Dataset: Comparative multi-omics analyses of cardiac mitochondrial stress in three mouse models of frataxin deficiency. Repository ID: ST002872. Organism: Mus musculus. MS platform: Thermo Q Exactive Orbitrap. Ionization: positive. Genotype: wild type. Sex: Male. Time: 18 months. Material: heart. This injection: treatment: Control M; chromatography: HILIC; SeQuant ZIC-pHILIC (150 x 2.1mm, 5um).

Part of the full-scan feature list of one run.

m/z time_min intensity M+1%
339.071 8.34 3.2e4 -
76.076 8.34 2.8e4 -
159.113 8.36 2.6e5 -
158.165 8.36 2.4e5 -
215.223 8.36 2.0e5 15
116.066 8.36 1.6e5 -
116.076 8.36 1.1e5 -
181.020 8.36 7.0e4 -
214.056 8.36 6.4e4 -
162.050 8.36 5.4e4 -
242.152 8.36 5.2e4 -
116.065 8.36 4.5e4 -
123.040 8.36 4.1e4 -
147.113 8.36 3.8e4 -
181.097 8.36 3.6e4 -
373.322 8.36 3.2e4 -
245.149 8.36 3.1e4 -
89.107 8.36 3.0e4 -
176.071 8.36 2.9e4 -
184.097 8.36 2.6e4 -
192.074 8.38 3.1e5 9
104.992 8.38 1.6e5 -
186.087 8.38 1.3e5 -
203.223 8.38 1.1e5 -
277.090 8.38 8.5e4 -
268.061 8.38 7.9e4 -
176.165 8.38 6.9e4 -
119.083 8.38 6.2e4 -
181.037 8.38 6.0e4 -
129.139 8.38 5.1e4 -
380.048 8.38 4.3e4 -
218.154 8.38 3.9e4 -
255.091 8.38 3.8e4 -
174.076 8.38 3.5e4 -
353.100 8.38 3.3e4 -
179.082 8.38 2.9e4 -
178.086 8.38 2.7e4 -
189.066 8.38 2.6e4 -
238.086 8.38 2.5e4 -
70.065 8.40 2.8e5 -
205.119 8.40 2.1e5 -
322.055 8.40 1.5e5 -
312.123 8.40 7.5e4 -
118.090 8.40 7.4e4 -
198.087 8.40 7.1e4 -
286.033 8.40 7.0e4 -
171.090 8.40 6.6e4 -
250.051 8.40 5.5e4 -
198.061 8.40 4.6e4 -
252.083 8.40 4.6e4 -
134.071 8.40 4.4e4 -
159.100 8.40 4.3e4 -
243.101 8.40 4.2e4 -
318.024 8.40 3.1e4 -
174.149 8.43 1.6e5 -
214.039 8.43 1.3e5 -
277.047 8.43 1.2e5 -
261.070 8.43 8.3e4 -
117.068 8.43 8.3e4 -
161.071 8.43 5.6e4 -
334.105 8.43 4.4e4 -
274.059 8.43 4.0e4 -
244.078 8.43 2.8e4 -
126.128 8.43 2.8e4 -
178.050 8.43 2.7e4 -
202.144 8.43 2.6e4 -
219.098 8.45 1.9e5 -
116.067 8.45 1.8e5 -
89.071 8.45 6.0e4 -
392.149 8.45 4.8e4 -
147.169 8.45 4.2e4 -
116.077 8.45 3.9e4 -
139.998 8.45 3.6e4 -
200.997 8.45 3.0e4 -
239.088 8.47 2.4e5 12
164.092 8.47 7.7e4 -
231.170 8.47 5.5e4 -
119.060 8.47 4.9e4 -
104.102 8.47 4.7e4 -
833.240 8.47 3.5e4 -
170.082 8.47 3.4e4 -
191.082 8.47 3.3e4 -
302.046 8.47 2.7e4 -
191.164 8.47 2.6e4 -
258.040 8.49 1.4e5 -
157.097 8.49 1.2e5 -
131.118 8.49 6.0e4 -
112.076 8.49 5.3e4 -
241.079 8.49 5.1e4 -
177.066 8.49 4.4e4 -
133.076 8.49 3.9e4 -
173.129 8.49 3.7e4 -
172.112 8.49 3.0e4 -
106.046 8.49 2.9e4 -
288.029 8.49 2.7e4 -
122.071 8.49 2.6e4 -
354.285 8.51 5.9e4 -
242.062 8.51 4.8e4 -
378.032 8.51 4.3e4 -
106.114 8.51 4.1e4 -
611.184 8.51 3.2e4 -
186.043 8.51 2.7e4 -
184.045 8.53 1.8e5 -
104.112 8.53 1.0e5 -
182.026 8.53 7.4e4 -
146.019 8.53 7.2e4 -
299.066 8.53 5.0e4 -
230.174 8.53 3.7e4 -
153.102 8.53 3.7e4 -
249.108 8.53 2.9e4 -
178.073 8.53 2.8e4 -
207.078 8.55 2.3e5 -
184.003 8.55 2.3e5 -
107.967 8.55 9.9e4 -
158.013 8.55 7.2e4 -
295.045 8.55 4.3e4 -
235.066 8.55 4.3e4 -
196.004 8.55 3.6e4 -
220.043 8.55 3.5e4 -
279.159 8.55 2.8e4 -
229.173 8.57 1.6e5 -
223.052 8.57 8.4e4 -
282.014 8.57 3.8e4 -
199.108 8.57 3.6e4 -
292.070 8.57 3.5e4 -
170.096 8.57 3.2e4 -
203.126 8.57 3.1e4 -
332.254 8.59 2.9e5 -
229.136 8.59 2.1e5 -
105.104 8.59 1.1e5 -
229.114 8.59 1.0e5 -
224.088 8.59 9.3e4 -
164.074 8.59 9.1e4 -
98.975 8.59 8.7e4 -
239.106 8.59 7.2e4 -
270.202 8.59 5.9e4 -
201.027 8.59 5.7e4 -
218.034 8.59 5.7e4 -
168.025 8.59 5.0e4 -
265.052 8.59 4.3e4 -
243.184 8.59 4.0e4 -
267.137 8.59 4.0e4 -
294.094 8.59 3.5e4 -
136.039 8.59 3.3e4 -
323.040 8.61 2.0e5 23
141.066 8.61 1.8e5 -
142.086 8.61 1.5e5 -
229.133 8.61 1.2e5 -
164.067 8.61 9.8e4 -
226.073 8.61 7.4e4 -
263.031 8.61 6.3e4 -
147.047 8.61 5.7e4 -
310.071 8.61 4.8e4 -
253.067 8.61 4.7e4 -
125.083 8.61 3.3e4 -
75.055 8.61 3.0e4 -
354.064 8.61 2.9e4 -
185.021 8.63 2.2e5 -
209.052 8.63 1.8e5 -
269.044 8.63 7.4e4 -
294.001 8.63 6.0e4 -
341.992 8.63 5.7e4 -
179.054 8.63 5.4e4 -
307.063 8.63 5.3e4 -
164.136 8.63 5.1e4 -
268.980 8.63 4.4e4 -
107.070 8.63 4.2e4 -
255.981 8.63 4.0e4 -
113.035 8.63 3.8e4 -
130.123 8.63 3.8e4 -
337.983 8.63 3.5e4 -
366.991 8.63 3.2e4 -
208.075 8.65 3.3e5 -
183.062 8.65 2.4e5 -
281.030 8.65 2.0e5 -
190.144 8.65 1.2e5 -
199.002 8.65 6.6e4 -
223.042 8.65 5.9e4 -
126.022 8.65 5.9e4 -
368.149 8.65 5.8e4 -
369.213 8.65 5.6e4 -
208.082 8.65 4.1e4 -
202.056 8.65 3.1e4 -
326.999 8.65 2.7e4 -
339.018 8.67 2.8e5 -
124.076 8.67 2.0e5 -
124.024 8.67 1.8e5 -
247.004 8.67 1.1e5 -
70.065 8.67 8.7e4 -
333.258 8.67 6.5e4 -
245.043 8.67 5.3e4 -
325.019 8.67 5.2e4 -
97.991 8.67 5.0e4 -
267.111 8.67 4.8e4 -
260.044 8.67 4.8e4 -
154.061 8.67 4.2e4 -
185.059 8.67 3.8e4 -
193.002 8.67 3.6e4 -
226.048 8.69 1.4e5 -
297.007 8.69 1.2e5 -
